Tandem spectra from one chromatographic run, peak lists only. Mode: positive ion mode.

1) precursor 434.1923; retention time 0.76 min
m/z       intensité
===================
128.034   8
129.139   10
131.031   9
147.986   8
149.006   10
150.008   7
158.128   8
176.084   17
183.099   10
192.112   9
201.067   12
207.043   12
223.029   7
235.054   11
240.048   9
248.838   7
274.163   7
282.063   8
283.271   10
290.045   8
297.862   9
302.121   7
308.209   7
311.198   7
314.178   6
325.177   6
338.006   8
346.090   12
346.909   8
350.979   11
376.180   6
379.836   5
392.180   11
416.188   15
432.231   7
434.188   100

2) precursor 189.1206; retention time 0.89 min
m/z       intensité
===================
75.053    8
86.097    52
87.098    8
102.971   8
132.100   39
132.966   5
143.119   100
171.111   12
178.985   11
189.123   90

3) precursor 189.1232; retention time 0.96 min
m/z       intensité
===================
79.024    7
85.997    8
86.096    53
116.979   7
128.984   7
132.101   75
141.957   4
143.120   46
163.026   9
163.964   10
170.094   6
171.115   11
173.073   6
182.958   13
189.121   100

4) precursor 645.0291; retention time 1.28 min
m/z       intensité
===================
253.116   72
288.993   49
299.320   49
318.828   65
386.851   53
388.924   51
430.395   53
433.823   44
447.410   100
458.062   46
543.926   70
553.178   51
557.341   40
558.676   44
567.739   46
573.755   58
577.709   46
582.259   49
587.021   51
603.030   51
616.575   70
622.020   37

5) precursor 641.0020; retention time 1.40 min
m/z       intensité
===================
207.954   63
210.902   49
359.823   35
360.864   49
405.927   51
423.947   51
458.934   41
470.994   35
478.855   59
486.982   43
487.914   65
517.208   33
582.019   100
598.006   33
598.068   33
602.029   69
603.215   37
637.967   33

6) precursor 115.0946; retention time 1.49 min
m/z       intensité
===================
90.946    44
97.028    44
108.955   41
115.095   100

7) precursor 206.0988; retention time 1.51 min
m/z       intensité
===================
118.064   5
132.079   6
146.060   34
147.059   5
159.093   6
188.013   10
188.071   100
189.072   14

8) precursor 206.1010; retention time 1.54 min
m/z       intensité
===================
117.057   5
118.062   5
132.081   10
143.069   6
144.078   9
146.059   27
159.092   7
188.069   100
189.077   14

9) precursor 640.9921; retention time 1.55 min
m/z       intensité
===================
203.935   52
246.988   44
311.946   44
324.948   38
349.913   58
371.093   52
400.882   56
411.855   48
448.990   50
481.923   42
531.449   65
539.132   100
548.018   42
555.576   67
563.704   33
578.312   33
591.614   37
629.275   38

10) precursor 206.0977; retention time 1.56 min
m/z       intensité
===================
118.065   17
132.082   4
143.070   5
144.077   13
146.059   42
159.090   10
188.070   100
189.076   10

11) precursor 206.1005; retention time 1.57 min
m/z       intensité
===================
118.064   9
144.082   7
146.059   31
159.092   12
188.069   100
189.073   6

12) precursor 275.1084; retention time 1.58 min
m/z       intensité
===================
129.095   6
170.921   8
172.952   6
183.006   6
188.984   9
213.121   11
231.089   6
231.113   6
246.982   5
247.002   8
248.874   4
259.118   26
266.044   5
275.110   100

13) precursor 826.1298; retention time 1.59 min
m/z       intensité
===================
144.078   6
145.048   6
188.069   10
205.096   21
210.919   4
233.003   5
288.925   4
309.957   6
315.814   5
380.856   6
414.969   6
415.979   4
444.911   4
456.991   4
476.924   5
491.507   6
500.835   7
506.077   4
530.726   7
548.687   7
558.070   6
566.771   5
621.968   10
622.025   100
622.629   8
623.032   17
646.084   6
652.984   4
672.709   4
684.290   6
704.880   6
731.400   7
747.027   5
748.004   5
757.756   4
780.852   5

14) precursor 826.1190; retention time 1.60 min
m/z       intensité
===================
125.030   4
146.061   5
186.888   5
188.022   6
188.071   12
205.097   7
206.098   10
229.842   5
331.958   7
336.006   5
356.780   6
374.026   5
413.979   6
415.059   8
425.048   7
434.932   5
482.020   7
497.907   6
540.002   7
622.028   100
622.277   10
623.039   18
634.401   7
640.867   5
669.928   4
708.867   5
747.295   5
792.987   6

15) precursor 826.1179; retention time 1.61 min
m/z       intensité
===================
80.948    5
132.081   5
146.056   9
170.019   6
188.072   11
189.072   4
205.094   20
206.094   8
243.983   7
288.924   5
322.017   6
322.953   6
361.704   9
371.720   6
412.937   5
416.928   4
455.983   11
457.977   6
478.976   7
539.998   14
593.919   5
598.780   4
603.948   6
622.023   100
623.022   8
624.011   4
656.347   6
686.511   7
697.828   5
726.755   4
740.509   5
752.003   5
796.992   10
804.917   5

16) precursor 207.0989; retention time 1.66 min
m/z       intensité
===================
118.062   6
119.057   6
132.085   12
143.072   8
147.062   29
159.097   6
166.084   8
171.062   10
184.975   11
185.004   11
188.070   19
189.073   100
199.127   10

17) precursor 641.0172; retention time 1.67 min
m/z       intensité
===================
143.053   59
282.998   50
309.968   56
322.193   39
365.928   39
384.888   35
388.082   96
394.850   35
411.189   41
441.087   61
442.799   46
462.859   52
475.121   50
518.814   63
523.832   41
535.948   48
537.996   46
548.919   48
579.716   39
602.019   100
617.199   61

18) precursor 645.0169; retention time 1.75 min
m/z       intensité
===================
318.049   21
324.884   36
358.940   40
444.950   27
461.550   32
482.969   21
514.858   15
526.922   20
529.918   23
560.861   29
568.019   20
585.478   17
603.018   20
612.060   25
612.884   29
631.989   24
645.014   100

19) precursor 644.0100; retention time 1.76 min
m/z       intensité
===================
246.924   6
281.077   7
333.905   13
347.008   8
364.777   8
364.838   12
384.851   6
406.924   8
407.735   5
419.813   7
467.833   12
468.383   10
485.991   8
540.343   11
545.982   7
546.880   6
597.959   11
604.024   6
618.664   11
641.015   14
641.999   5
644.013   100

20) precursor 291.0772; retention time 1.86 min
m/z       intensité
===================
88.991    7
159.036   17
159.072   5
163.031   12
169.036   6
189.116   8
205.020   7
219.176   9
221.057   7
247.019   7
249.892   7
251.071   5
257.046   6
266.949   5
273.072   8
275.090   9
289.087   100
291.078   78

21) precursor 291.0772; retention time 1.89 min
m/z       intensité
===================
112.074   8
132.962   10
137.089   10
145.018   7
147.117   6
151.108   5
153.066   9
155.972   7
163.029   6
174.092   8
181.045   7
204.007   9
206.998   6
213.155   5
213.930   10
221.068   19
222.077   5
223.086   13
225.042   6
229.096   6
231.084   16
241.008   13
246.955   8
262.047   6
265.089   12
273.098   8
274.094   8
289.090   100
289.207   5

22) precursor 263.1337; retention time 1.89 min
m/z       intensité
===================
261.131   100
263.133   25

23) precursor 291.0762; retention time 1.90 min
m/z       intensité
===================
93.070    5
109.100   8
110.070   7
130.066   4
159.063   5
177.043   6
195.055   13
196.053   7
198.964   5
203.050   8
207.054   7
221.065   8
222.903   5
227.874   5
248.896   5
261.163   4
266.017   5
269.907   9
273.137   7
289.088   100
289.169   6

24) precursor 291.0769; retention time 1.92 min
m/z       intensité
===================
145.017   11
151.025   8
153.059   7
177.043   6
191.103   7
203.225   5
203.882   7
205.079   7
212.977   8
216.912   11
221.068   11
222.019   5
222.070   7
227.199   5
232.043   7
263.160   7
274.109   9
284.934   5
289.020   8
289.083   100

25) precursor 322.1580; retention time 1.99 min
m/z       intensité
===================
148.071   4
218.925   8
222.040   6
243.248   6
248.069   7
258.008   8
277.097   7
289.905   11
298.824   6
302.926   6
303.141   100
304.143   24
305.155   4
308.083   5
322.157   27

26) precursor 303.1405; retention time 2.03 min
m/z       intensité
===================
114.064   9
155.084   8
167.082   9
171.115   5
185.125   11
185.164   9
197.068   7
197.089   11
219.109   7
225.989   9
249.168   9
263.001   12
273.060   9
277.092   8
297.946   6
303.138   100

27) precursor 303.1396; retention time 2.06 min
m/z       intensité
===================
78.040    7
84.082    8
86.100    4
110.067   5
129.098   4
169.132   3
185.132   8
187.114   4
203.144   4
226.972   3
245.125   8
254.982   4
256.982   4
259.082   3
270.998   5
280.057   7
296.944   3
297.036   9
298.048   3
303.139   100

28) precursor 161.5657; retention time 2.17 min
m/z       intensité
===================
91.023    14
93.068    12
97.968    8
104.031   11
112.989   11
113.037   14
119.003   15
125.005   11
125.961   9
126.042   73
135.048   13
139.050   100
145.022   11
148.057   89

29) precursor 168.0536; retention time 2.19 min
m/z       intensité
===================
84.959    7
90.945    5
106.990   4
113.036   4
115.004   3
115.112   3
122.041   5
125.023   4
126.045   16
128.038   4
130.041   3
139.048   5
139.981   4
140.987   3
146.040   4
147.038   6
151.092   4
160.056   3
168.055   100

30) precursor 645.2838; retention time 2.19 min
m/z       intensité
===================
173.127   5
188.106   6
236.042   5
237.013   5
244.125   5
305.118   6
305.156   100
306.154   9
307.164   6
327.058   6
356.923   9
363.119   12
390.090   4
420.016   5
431.471   5
461.046   4
497.083   4
521.019   5
574.267   4
577.955   5
642.349   7

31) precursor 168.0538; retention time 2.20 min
m/z       intensité
===================
84.962    6
102.970   2
114.969   1
120.982   5
124.992   3
125.059   2
125.983   3
126.041   2
127.977   1
130.040   4
134.971   1
137.001   2
138.966   1
139.051   19
143.998   2
146.040   4
147.032   2
148.057   5
155.044   6
158.962   2
162.011   2
164.053   2
168.053   100

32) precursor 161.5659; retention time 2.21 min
m/z       intensité
===================
104.031   11
113.032   6
118.999   10
126.043   62
138.981   10
139.029   9
139.054   37
143.007   8
147.958   12
148.055   100
148.117   6
152.079   6

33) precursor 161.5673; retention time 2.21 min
m/z       intensité
===================
100.990   18
113.037   45
126.043   34
127.989   6
135.052   12
139.023   13
139.051   100
148.058   37

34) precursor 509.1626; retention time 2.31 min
m/z       intensité
===================
78.903    6
143.074   6
151.035   9
155.090   8
190.961   6
196.059   7
239.087   15
239.148   6
241.096   7
256.117   5
261.076   7
265.001   7
265.099   6
283.106   5
290.096   6
315.387   7
326.152   6
327.142   5
327.195   8
328.120   6
328.148   9
377.104   6
391.172   6
428.120   7
435.273   6
437.815   6
440.515   7
452.204   6
455.093   5
466.075   6
469.241   6
489.170   6
494.068   6
507.116   6
507.269   5
509.165   100

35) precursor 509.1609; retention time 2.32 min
m/z       intensité
===================
162.061   6
177.108   7
195.057   4
241.110   5
242.113   9
252.034   8
253.119   6
285.126   6
306.145   5
329.076   8
331.164   10
336.899   8
357.011   8
389.159   5
406.927   5
423.196   9
429.166   5
431.156   7
435.229   6
440.936   5
447.141   7
462.942   6
483.058   5
490.186   5
493.096   5
507.140   5
509.163   100

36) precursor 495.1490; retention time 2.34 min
m/z       intensité
===================
136.076   4
139.073   3
142.938   6
147.114   4
169.021   4
171.078   5
177.055   5
183.083   7
189.982   4
212.019   3
230.080   6
247.971   5
248.010   5
257.153   4
276.167   4
283.123   4
295.157   4
299.023   4
313.169   4
318.976   5
325.044   3
351.169   5
369.106   4
375.196   5
376.199   4
393.261   3
427.104   4
435.158   6
451.973   3
453.155   3
457.190   4
461.031   6
477.111   3
493.049   6
493.120   8
495.149   100

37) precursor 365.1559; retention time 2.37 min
m/z       intensité
===================
305.157   9
363.162   100
365.157   23

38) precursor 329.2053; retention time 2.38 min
m/z       intensité
===================
89.060    99
90.062    5
133.085   100
134.088   10
177.111   44
178.116   4
221.137   6
239.148   5
283.173   8
327.201   89

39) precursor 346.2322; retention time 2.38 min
m/z       intensité
===================
89.059    43
133.085   48
177.112   19
221.138   4
239.147   4
327.200   100
328.202   28
344.227   6

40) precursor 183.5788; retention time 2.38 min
m/z       intensité
===================
97.966    7
100.991   7
120.911   7
122.042   6
126.043   21
127.049   6
137.006   5
139.051   25
141.921   5
141.963   6
143.001   8
143.960   5
145.016   11
148.054   14
152.153   5
156.095   8
159.969   16
161.065   100
163.026   17

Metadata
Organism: Homo sapiens
Acquired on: maXis impact HD
Sample: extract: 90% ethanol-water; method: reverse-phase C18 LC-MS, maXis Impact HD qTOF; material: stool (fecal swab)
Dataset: American Gut Phase 1 - Metabolomics
Accession: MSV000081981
